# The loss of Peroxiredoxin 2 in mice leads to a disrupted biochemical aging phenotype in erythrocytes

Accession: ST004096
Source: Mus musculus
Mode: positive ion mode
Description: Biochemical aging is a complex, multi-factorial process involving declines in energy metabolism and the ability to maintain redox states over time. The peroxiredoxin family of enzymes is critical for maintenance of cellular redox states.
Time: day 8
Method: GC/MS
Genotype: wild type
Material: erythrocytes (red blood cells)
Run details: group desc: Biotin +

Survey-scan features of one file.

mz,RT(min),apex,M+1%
191.3,4.99,6.1e4,-
209.2,4.99,9.1e4,18
191.1,4.99,8.2e4,-
71.2,5.01,8.7e4,-
66.3,5.01,6.0e4,-
173.6,5.01,1.2e5,-
86.1,5.01,8.6e4,-
129.1,5.01,6.7e4,-
131.2,5.02,1.9e5,-
144.2,5.02,1.8e5,-
117.1,5.02,1.8e5,-
203.2,5.02,7.9e4,-
61.1,5.02,6.8e4,-
355.1,5.03,2.4e5,38
268.1,5.03,1.2e5,-
357.2,5.03,8.1e4,-
251.1,5.03,6.4e4,-
282.2,5.03,6.4e4,-
192.9,5.04,7.3e4,-
205.9,5.04,6.6e4,-
206.5,5.04,1.4e5,-
266.7,5.04,8.6e4,-
144.0,5.05,9.1e4,-
57.1,5.05,7.6e4,-
116.3,5.06,8.6e4,-
191.0,5.06,7.9e4,-
115.3,5.08,8.8e4,-
186.2,5.08,2.6e5,-
59.0,5.08,1.4e5,-
281.2,5.08,1.3e5,-
157.2,5.08,1.1e5,-
117.1,5.08,8.5e4,-
57.3,5.08,7.9e4,-
100.2,5.09,7.0e4,-
51.1,5.09,6.8e4,-
280.8,5.10,7.4e4,-
86.2,5.10,2.4e5,14
66.2,5.10,8.3e4,-
58.1,5.10,6.6e4,-
231.2,5.10,2.4e5,16
